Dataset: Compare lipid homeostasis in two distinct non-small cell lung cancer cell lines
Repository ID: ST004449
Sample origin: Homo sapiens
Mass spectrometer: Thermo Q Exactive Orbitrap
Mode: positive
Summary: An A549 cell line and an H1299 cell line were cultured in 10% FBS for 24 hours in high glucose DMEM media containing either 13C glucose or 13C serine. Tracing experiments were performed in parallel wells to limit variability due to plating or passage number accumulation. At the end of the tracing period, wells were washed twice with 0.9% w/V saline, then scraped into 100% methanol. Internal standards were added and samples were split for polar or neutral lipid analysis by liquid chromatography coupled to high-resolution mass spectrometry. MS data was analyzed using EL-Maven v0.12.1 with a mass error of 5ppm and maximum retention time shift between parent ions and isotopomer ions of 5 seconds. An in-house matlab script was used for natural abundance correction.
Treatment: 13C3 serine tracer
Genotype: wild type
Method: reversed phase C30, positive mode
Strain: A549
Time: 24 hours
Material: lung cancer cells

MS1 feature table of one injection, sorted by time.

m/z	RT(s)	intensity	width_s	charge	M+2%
763.703	2008	1.9e5	14	-	-
876.683	2009	5.4e5	39	-	-
425.214	2009	4.9e5	100	-	-
384.295	2009	4.4e5	73	-	-
773.730	2009	2.3e5	23	-	-
452.243	2009	2.1e5	28	-	-
555.251	2009	1.8e5	48	-	-
716.693	2010	2.8e5	55	-	-
941.854	2011	2.4e5	10	-	-
982.863	2012	3.0e5	13	-	-
1008.963	2013	2.2e5	38	-	-
787.710	2015	1.8e5	15	-	-
718.645	2015	1.7e5	29	-	-
751.632	2016	3.6e5	13	-	-
750.689	2016	3.1e5	28	-	-
665.461	2016	2.5e5	10	-	-
695.643	2016	2.3e5	9	-	-
1312.192	2016	2.0e5	5	-	-
813.715	2016	2.0e5	29	-	-
949.917	2016	1.7e5	8	-	-
706.638	2016	1.7e5	53	-	-
367.269	2017	1.7e5	23	-	-
1057.968	2018	2.2e5	53	-	-
615.488	2018	1.8e5	6	-	-
606.970	2019	1.8e5	10	-	-
365.302	2020	2.5e5	14	-	-
757.698	2020	1.8e5	14	-	-
606.468	2021	3.2e5	9	-	-
297.082	2025	2.0e5	18	-	-
254.081	2025	2.0e5	18	-	-
437.345	2027	2.4e5	82	-	-
859.684	2027	2.4e5	38	1	-
647.569	2027	2.1e5	21	-	-
552.244	2027	2.0e5	31	-	-
679.671	2027	1.8e5	5	-	-
467.262	2027	2.8e5	26	-	-
616.462	2028	2.0e5	25	-	-
646.633	2030	3.0e5	10	-	-
528.374	2030	1.8e5	5	-	-
757.698	2036	1.9e5	27	-	-
386.196	2036	1.7e5	30	-	-
1044.956	2038	2.0e5	19	-	-
519.907	2039	2.6e5	28	-	-
483.272	2039	4.1e5	103	-	-
1008.965	2039	2.4e5	4	-	-
443.183	2040	4.3e5	54	1	-
790.587	2040	1.7e5	3	-	-
441.297	2041	5.7e5	92	1	-
216.922	2041	5.4e5	3	-	-
533.230	2041	5.3e5	20	-	-
399.177	2041	4.8e5	4	-	-
720.608	2041	4.6e5	6	-	-
242.925	2041	4.6e5	6	-	-
430.913	2041	4.1e5	9	-	-
362.926	2041	3.5e5	41	-	-
409.198	2041	3.4e5	12	-	-
989.859	2041	3.1e5	6	1	-
721.585	2041	3.1e5	28	1	-
1022.834	2041	2.6e5	6	-	-
567.214	2041	2.4e5	9	-	-
705.590	2041	2.3e5	34	-	-
635.489	2041	2.3e5	8	-	-
755.569	2041	2.1e5	23	-	-
457.271	2041	2.0e5	29	-	-
441.188	2041	2.0e5	31	-	-
735.637	2041	1.9e5	25	-	-
416.373	2043	8.9e5	173	1	-
711.716	2043	5.6e5	19	-	-
551.240	2043	5.3e5	84	-	-
754.739	2043	5.0e5	35	1	-
1014.947	2043	4.9e5	9	-	-
461.193	2043	4.2e5	33	1	-
518.259	2043	3.4e5	27	-	-
897.655	2043	3.3e5	33	-	-
786.743	2043	3.3e5	12	-	-
408.286	2043	2.9e5	16	-	-
647.569	2043	2.6e5	9	-	-
674.505	2043	2.5e5	7	-	-
1312.192	2043	2.3e5	36	-	-
490.384	2043	2.3e5	8	-	-
466.379	2043	1.9e5	23	-	-
622.632	2043	1.8e5	19	-	-
1009.967	2043	1.8e5	40	-	-
672.640	2043	1.7e5	10	-	-
517.256	2051	8.3e5	92	-	-
513.843	2051	1.8e5	20	-	-
1015.919	2052	1.9e5	12	-	-
379.013	2053	1.7e5	15	-	-
577.949	2069	2.1e5	8	-	-
230.063	2070	2.6e5	27	-	-
484.272	2070	2.5e5	5	-	-
706.639	2070	2.0e5	5	-	-
1312.192	2070	1.9e5	18	-	-
764.678	2071	2.6e5	18	-	-
704.658	2076	7.4e5	69	-	-
727.714	2076	6.2e5	75	-	-
791.735	2076	4.3e5	13	-	-
812.706	2076	4.2e5	3	-	-
815.735	2076	3.6e5	10	1	-
789.721	2076	3.3e5	15	-	-
799.739	2076	3.2e5	6	-	-
881.660	2076	2.1e5	5	-	-
796.712	2076	2.0e5	8	-	-
851.622	2076	2.0e5	5	-	-
724.730	2076	1.9e5	4	-	-
740.726	2076	1.8e5	12	-	-
243.941	2081	2.3e5	70	-	-
664.510	2081	1.7e5	11	-	-
756.698	2082	2.1e5	15	-	-
647.569	2082	1.7e5	18	-	-
665.656	2094	5.8e5	1	-	-
406.280	2094	2.7e5	1	-	-
657.593	2094	1.9e5	1	-	-
